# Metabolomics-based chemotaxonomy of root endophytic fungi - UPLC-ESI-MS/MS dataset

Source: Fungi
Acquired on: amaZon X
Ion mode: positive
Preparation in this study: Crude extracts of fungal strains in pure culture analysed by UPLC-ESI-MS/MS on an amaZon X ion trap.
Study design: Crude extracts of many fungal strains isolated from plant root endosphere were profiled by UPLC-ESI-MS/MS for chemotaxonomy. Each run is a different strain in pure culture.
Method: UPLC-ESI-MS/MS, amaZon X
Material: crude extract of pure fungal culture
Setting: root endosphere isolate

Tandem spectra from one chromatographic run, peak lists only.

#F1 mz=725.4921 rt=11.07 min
- intense: 423.293, 435.277, 453.278, 695.370, 696.386
- moderate: 405.278, 436.281, 454.254, 677.284, 705.407

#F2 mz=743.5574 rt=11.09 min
- intense: 435.297, 453.311, 695.398, 713.348, 714.324
- moderate: 569.191, 696.425, 723.347, 725.376, 726.373

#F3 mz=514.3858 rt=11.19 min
- intense: 496.273
- moderate: 460.251, 478.245, 495.391, 497.247
- faint: 342.165, 450.261, 461.281, 468.326, 479.162

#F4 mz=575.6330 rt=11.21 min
- intense: 543.020, 544.039
- moderate: 379.143, 557.209, 558.312, 559.322
- faint: 394.234, 455.361, 495.331, 545.006

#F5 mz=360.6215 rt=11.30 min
- intense: 268.285
- moderate: 269.306, 342.156
- faint: 175.150, 332.258

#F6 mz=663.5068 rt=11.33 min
- intense: 543.396, 646.169
- moderate: 305.032, 417.307, 551.344, 607.336, 628.189
- faint: 342.173, 544.412, 647.140

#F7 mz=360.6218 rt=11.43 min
- intense: 268.257, 332.168, 342.144
- moderate: 175.112, 269.290, 333.201, 343.139
- faint: 156.082, 177.147, 341.279

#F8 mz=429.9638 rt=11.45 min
- intense: 311.249
- moderate: 309.290, 312.310, 410.259, 412.212
- faint: 247.167, 271.162, 360.163, 411.220, 413.227

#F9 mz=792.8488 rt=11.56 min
- intense: 370.126, 384.145, 531.219, 559.201, 631.233, 632.220, 645.260
- moderate: 532.154, 545.209, 560.179

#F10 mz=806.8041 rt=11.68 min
- intense: 384.160, 545.202, 645.234, 646.284
- moderate: 385.153, 546.256
- faint: 266.081, 284.128, 402.145, 647.300

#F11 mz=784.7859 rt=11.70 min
- intense: 244.121, 262.094
- moderate: 245.129, 263.113, 362.129, 523.254, 541.099, 756.375
- faint: 524.267, 623.282

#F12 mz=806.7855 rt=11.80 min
- intense: 384.148, 545.228, 645.254
- moderate: 385.160, 546.207, 646.216
- faint: 266.087, 386.127, 402.164, 647.242

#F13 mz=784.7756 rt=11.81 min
- intense: 244.108, 262.086, 523.159
- moderate: 234.074, 245.079, 263.062, 362.190, 540.905
- faint: 441.216, 623.209

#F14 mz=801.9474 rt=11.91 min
- intense: 784.386, 785.306

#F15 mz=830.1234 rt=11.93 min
- intense: 784.353, 785.275
- moderate: 244.091, 262.113, 541.190
- faint: 362.127, 523.232, 542.152, 783.780, 786.283

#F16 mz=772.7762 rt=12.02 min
- intense: 350.174, 384.162, 611.277, 645.233
- moderate: 385.197, 511.254, 545.208, 612.261, 646.246
- faint: 351.240

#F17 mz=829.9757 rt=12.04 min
- intense: 784.331, 785.281
- moderate: 244.126, 262.095, 541.081
- faint: 245.126, 263.065, 362.180, 523.216, 542.180

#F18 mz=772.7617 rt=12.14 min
- intense: 350.186, 384.141, 511.249, 611.257, 645.246
- moderate: 385.148, 545.179, 612.269
- faint: 512.253, 693.382

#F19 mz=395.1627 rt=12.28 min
- intense: 268.111, 269.142, 293.185, 311.231, 375.260, 377.252
- moderate: 253.264, 267.192, 322.253, 335.172

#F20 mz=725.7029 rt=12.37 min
- intense: 435.284, 453.277
- moderate: 405.289, 417.239, 436.303, 454.288, 707.492
- faint: 423.304, 695.239, 706.938

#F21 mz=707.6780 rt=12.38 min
- intense: 417.300, 435.284, 436.257, 689.440, 690.404
- moderate: 269.201, 399.258, 405.275, 418.277, 453.257

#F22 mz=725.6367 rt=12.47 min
- intense: 435.287, 453.298
- moderate: 405.304, 417.316, 423.336, 436.309, 454.234, 707.207, 707.561
- faint: 696.359

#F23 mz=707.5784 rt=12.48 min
- intense: 417.286, 435.271, 436.306, 689.479, 690.433
- moderate: 377.258, 399.269, 405.325, 418.296, 453.340

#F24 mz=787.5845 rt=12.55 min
- intense: 435.314, 707.355
- moderate: 409.289, 417.291, 436.313, 453.283, 689.457, 708.451
- faint: 405.322, 671.526

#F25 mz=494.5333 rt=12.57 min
- intense: 382.164, 479.360
- moderate: 383.174
- faint: 196.043, 283.161, 285.168, 384.196, 435.243, 476.258

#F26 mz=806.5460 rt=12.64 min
- intense: 384.153, 545.189, 645.258
- moderate: 266.085, 385.155, 435.299, 646.241, 695.319, 707.422, 725.306

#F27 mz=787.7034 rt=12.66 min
- intense: 435.300, 436.280, 707.405
- moderate: 409.326, 417.326, 453.289, 689.449, 708.342
- faint: 393.262, 671.493

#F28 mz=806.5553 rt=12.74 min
- intense: 384.168, 545.226, 645.285
- moderate: 266.054, 385.170, 546.230, 646.246
- faint: 402.179, 435.320, 725.185

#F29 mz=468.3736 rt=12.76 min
- intense: 450.236
- moderate: 360.157, 440.240, 451.262
- faint: 175.074, 264.024, 294.030, 342.203, 386.164, 441.260

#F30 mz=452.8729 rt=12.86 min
- intense: 312.365
- moderate: 313.358
- faint: 184.235

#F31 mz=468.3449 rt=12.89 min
- intense: 450.238, 451.259
- moderate: 175.149, 282.022, 339.113, 342.012, 360.163, 386.355, 440.224, 449.179

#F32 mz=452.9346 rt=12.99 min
- intense: 309.182, 312.372
- moderate: 295.158, 310.359, 313.359, 325.129, 411.198, 413.221
- faint: 433.487, 435.262

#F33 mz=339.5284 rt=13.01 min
- intense: 303.290, 321.276
- moderate: 241.188, 255.166, 322.275
- faint: 213.145, 223.188, 227.189, 269.251, 304.291

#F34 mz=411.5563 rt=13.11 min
- intense: 393.298, 394.278
- moderate: 191.089
- faint: 173.073, 175.107, 213.104, 215.117, 231.116, 267.135, 323.173

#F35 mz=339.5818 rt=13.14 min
- intense: 321.299
- moderate: 151.022, 186.204, 190.974, 200.233, 207.178, 213.139, 255.168, 303.332, 322.344

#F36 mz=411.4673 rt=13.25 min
- intense: 393.286
- moderate: 191.109, 394.291
- faint: 173.087, 175.111, 213.088, 215.102, 267.143, 269.151, 323.183

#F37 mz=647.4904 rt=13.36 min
- intense: 527.350
- moderate: 441.297, 528.344
- faint: 329.162, 347.143, 385.218, 529.339, 567.378, 591.336, 592.347

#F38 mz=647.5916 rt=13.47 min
- intense: 385.241, 441.289, 527.362, 591.342
- moderate: 291.083, 347.195, 442.258, 528.364, 592.302, 645.337

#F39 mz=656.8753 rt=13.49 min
- intense: 408.194, 410.145
- moderate: 375.162, 409.220, 411.179, 434.667, 435.173, 638.519
- faint: 381.105, 424.197

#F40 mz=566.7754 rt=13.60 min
- intense: 341.320, 387.246, 387.722, 388.196
- moderate: 342.285, 388.704
- faint: 385.705, 386.195, 415.225, 507.229

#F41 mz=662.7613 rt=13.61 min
- intense: 380.324
- moderate: 381.288
- faint: 379.332, 382.292, 551.236, 607.227

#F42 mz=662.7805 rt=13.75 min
- intense: 380.287
- moderate: 381.289, 551.295
- faint: 336.191, 378.362, 382.342, 449.228, 495.210, 549.318, 607.371

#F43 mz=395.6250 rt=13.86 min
- intense: 269.149, 293.176, 311.192, 377.295
- moderate: 251.172, 271.219, 307.201, 312.192, 325.211, 378.302

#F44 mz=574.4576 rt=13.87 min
- intense: 538.492, 556.468, 557.486
- moderate: 259.259, 276.329, 277.264, 280.276, 539.496
- faint: 376.332, 394.367

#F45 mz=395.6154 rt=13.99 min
- intense: 269.156, 293.163, 311.194, 377.273
- moderate: 251.151, 271.172, 307.222, 312.175, 325.201, 378.312

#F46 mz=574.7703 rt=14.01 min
- intense: 538.498, 556.477, 557.500
- moderate: 276.275, 280.298, 394.340, 539.454, 558.527
- faint: 259.206, 277.245

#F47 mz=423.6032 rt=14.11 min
- intense: 297.201, 309.239, 311.233, 325.236, 405.313
- moderate: 269.217, 298.169, 312.274, 326.249, 406.318

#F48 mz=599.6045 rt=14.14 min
- intense: 275.042, 292.965, 303.081, 319.197, 335.001, 382.201, 555.210, 580.564, 581.052, 582.290

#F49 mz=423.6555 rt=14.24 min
- intense: 297.167, 298.239, 309.257, 311.309, 382.184, 400.423, 400.924, 402.180, 405.299, 406.309

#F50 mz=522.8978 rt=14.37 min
- intense: 270.311, 298.304
- moderate: 271.302, 299.363
- faint: 255.191, 268.265

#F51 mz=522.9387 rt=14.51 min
- intense: 298.348
- moderate: 255.080, 283.129, 411.300
- faint: 271.334, 297.054, 299.217, 405.144, 465.235, 465.435

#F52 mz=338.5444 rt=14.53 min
- intense: 303.285, 321.283
- moderate: 111.113, 135.091, 191.056, 198.086, 223.170, 268.209, 304.330, 322.302

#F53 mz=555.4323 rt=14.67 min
- intense: 299.315, 300.361, 371.276, 439.369, 440.374, 467.148, 536.510, 538.511
- moderate: 311.240, 442.287

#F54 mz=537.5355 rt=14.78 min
- intense: 255.116
- moderate: 197.047, 256.104, 491.394
- faint: 213.101, 283.110, 323.052, 421.319, 492.381

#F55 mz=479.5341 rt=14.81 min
- intense: 191.921, 197.078, 349.095, 379.929, 434.098, 435.192, 444.273, 460.553, 462.504, 463.082

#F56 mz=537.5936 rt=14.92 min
- intense: 255.099
- moderate: 197.071, 256.114
- faint: 213.007, 253.079, 491.402, 497.223, 518.431, 520.598

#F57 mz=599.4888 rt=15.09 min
- intense: 305.162, 313.233, 315.156, 467.293, 532.179, 555.157, 577.272, 580.540, 581.132, 583.555

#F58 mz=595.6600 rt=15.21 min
- intense: 313.181
- moderate: 255.112, 271.117, 314.135
- faint: 213.072, 256.229, 272.080

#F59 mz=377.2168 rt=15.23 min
- intense: 249.114, 251.144, 293.172
- moderate: 209.071, 223.125, 252.173, 253.183, 265.206, 294.129, 307.211

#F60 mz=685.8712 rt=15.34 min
- intense: 337.366, 485.220, 534.272, 575.678, 599.273, 600.340, 615.399, 640.054, 641.304, 651.585

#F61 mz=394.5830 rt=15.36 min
- intense: 134.099, 322.192, 323.239
- moderate: 135.082
- faint: 133.133, 252.207, 269.148, 282.137, 308.207, 324.270

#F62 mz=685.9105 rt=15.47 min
- intense: 497.171, 575.615, 599.211, 625.252, 640.354, 652.366, 666.554, 672.053, 681.460, 683.277

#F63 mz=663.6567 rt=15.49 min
- intense: 551.297, 552.268, 607.322
- moderate: 495.246, 496.254, 608.267
- faint: 497.255, 549.310, 553.277

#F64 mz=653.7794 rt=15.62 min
- intense: 313.179, 371.222
- moderate: 329.185, 372.169
- faint: 271.143, 272.135, 314.153, 317.267, 330.151

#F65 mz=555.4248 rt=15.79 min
- intense: 327.118, 371.162, 511.242, 537.303, 539.128
- moderate: 267.171, 317.026, 517.387, 520.157, 536.235

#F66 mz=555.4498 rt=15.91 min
- intense: 313.129, 314.160, 327.170, 371.218, 405.150, 499.288, 511.237, 536.559, 537.122
- moderate: 243.116

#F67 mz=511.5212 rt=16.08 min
- intense: 283.169, 327.120, 467.168
- moderate: 256.227, 325.151, 394.191, 397.150, 492.494, 493.146, 495.262

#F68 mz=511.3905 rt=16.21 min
- intense: 283.143, 327.082, 492.401, 493.350
- moderate: 327.991, 387.986, 396.303, 449.111, 465.277, 468.179

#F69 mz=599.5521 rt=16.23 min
- intense: 313.168, 314.194, 323.264, 371.147, 415.181, 525.402, 553.273, 555.271, 556.247, 557.215

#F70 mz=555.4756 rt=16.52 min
- intense: 371.274, 511.199, 519.408, 528.325
- moderate: 281.242, 311.291, 410.462, 437.147, 469.339, 509.065

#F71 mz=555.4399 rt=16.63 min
- intense: 327.134, 377.187, 536.357
- moderate: 274.148, 405.255, 483.208, 508.465, 511.398, 528.458, 537.460

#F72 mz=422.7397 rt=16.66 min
- intense: 134.083, 336.245, 337.239
- faint: 148.104, 195.051, 296.220, 322.207, 338.226, 350.325, 351.218

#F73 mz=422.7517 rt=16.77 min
- intense: 336.242, 337.263
- moderate: 134.078, 148.108, 350.286
- faint: 195.122, 296.286, 322.206, 338.276, 351.259

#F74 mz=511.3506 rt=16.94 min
- intense: 283.051, 327.179, 465.366, 467.251
- moderate: 227.236, 283.342, 284.050, 361.028, 476.103, 495.235

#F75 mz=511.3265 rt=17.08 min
- intense: 283.162, 327.239
- moderate: 256.085, 269.116, 284.067, 369.133, 491.659, 493.139, 494.400, 495.393

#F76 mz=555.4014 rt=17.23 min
- intense: 239.116, 327.151, 360.149, 371.013, 371.157, 511.150, 511.346, 538.433, 539.151, 539.473

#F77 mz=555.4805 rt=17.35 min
- intense: 311.261, 371.167, 511.127, 536.449, 537.628
- moderate: 284.284, 327.098, 510.397, 538.114, 539.161

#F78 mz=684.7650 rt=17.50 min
- intense: 429.040, 430.066
- moderate: 355.022, 431.007
- faint: 268.940, 356.026, 358.926, 360.922, 374.811, 428.431

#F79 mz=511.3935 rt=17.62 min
- intense: 256.129, 283.161, 327.140, 350.080, 387.976, 445.179, 465.189, 494.169, 495.376
- moderate: 469.053

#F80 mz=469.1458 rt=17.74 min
- intense: 299.196, 337.143, 339.133, 341.166, 420.261, 426.251, 467.166
- moderate: 327.220, 329.187, 399.188

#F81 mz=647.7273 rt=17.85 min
- intense: 385.216, 441.251, 591.327
- moderate: 234.985, 291.076, 329.159, 347.197, 442.238, 592.338
- faint: 386.294

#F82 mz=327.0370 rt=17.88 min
- intense: 186.203
- moderate: 199.010, 230.970, 265.079
- faint: 191.006, 195.000, 272.084, 292.028, 299.078, 306.144

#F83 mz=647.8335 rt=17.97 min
- intense: 385.150, 441.286, 591.334
- moderate: 291.112, 329.116, 347.168, 442.291, 592.271
- faint: 235.006, 593.269

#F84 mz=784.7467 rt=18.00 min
- intense: 261.084, 440.174, 489.334, 502.338, 736.596, 743.333, 764.268, 766.234, 773.643, 774.253

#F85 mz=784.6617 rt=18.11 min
- intense: 485.117, 486.834, 522.327, 695.585, 699.301, 708.344, 717.397, 763.961, 765.570, 766.416

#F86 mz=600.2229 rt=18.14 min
- intense: 415.178, 509.743, 527.304, 542.311, 553.183, 555.110, 556.846, 580.698, 581.461, 592.991

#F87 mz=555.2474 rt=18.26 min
- intense: 371.960, 476.899, 510.147, 511.163, 513.414, 515.479, 532.587, 533.124, 538.218, 545.780

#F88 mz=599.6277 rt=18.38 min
- intense: 360.023, 361.035, 415.210, 468.365, 500.092, 510.147, 552.774, 555.285, 557.311, 596.179

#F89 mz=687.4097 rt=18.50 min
- intense: 431.029, 521.148, 587.633, 595.997, 597.440, 607.385, 609.554, 641.210, 665.302, 684.585

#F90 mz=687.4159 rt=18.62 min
- intense: 361.801, 553.241, 595.868, 606.671, 610.082, 643.167, 657.305, 669.408, 678.700, 679.570

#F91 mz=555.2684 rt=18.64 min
- intense: 361.771, 362.875, 455.120, 493.339, 496.186, 511.195, 514.362, 523.944, 524.931, 538.930

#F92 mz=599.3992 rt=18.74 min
- intense: 332.130, 368.678, 438.244, 465.179, 493.209, 553.142, 555.391, 559.741, 578.539, 596.616

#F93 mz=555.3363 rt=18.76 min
- intense: 455.132, 493.291, 494.714, 496.129, 507.832, 510.129, 511.228, 513.116, 514.838, 523.763

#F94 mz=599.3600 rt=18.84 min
- intense: 488.378, 500.216, 540.922, 552.076, 552.807, 555.198, 570.957, 572.898, 580.882, 595.741

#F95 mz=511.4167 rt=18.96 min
- intense: 305.147, 383.847, 437.262, 462.303, 466.304, 476.522, 493.029, 493.436, 496.219, 503.491

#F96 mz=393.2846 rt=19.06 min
- intense: 268.122
- moderate: 185.116, 203.175, 215.178, 267.079, 269.116, 270.178, 291.157, 297.147, 389.813

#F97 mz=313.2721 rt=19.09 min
- intense: 109.042, 119.053, 123.082, 169.147, 211.053, 237.085, 239.179, 267.179, 295.241, 311.337

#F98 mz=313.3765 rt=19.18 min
- intense: 103.130, 109.054, 111.044, 121.152, 138.084, 149.990, 257.076, 270.084, 296.288, 311.834

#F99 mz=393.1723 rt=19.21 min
- intense: 195.009, 268.116, 269.170, 335.203, 369.710
- moderate: 133.052, 173.115, 266.027, 281.147, 376.292

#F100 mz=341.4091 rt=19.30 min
- intense: 181.178, 187.147, 248.870, 250.146, 267.147, 268.075, 322.740, 323.187
- moderate: 313.710, 323.365

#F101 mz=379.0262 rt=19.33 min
- intense: 171.113, 239.084, 253.098, 293.116
- moderate: 143.109, 251.107, 279.138, 283.342, 295.144, 309.104
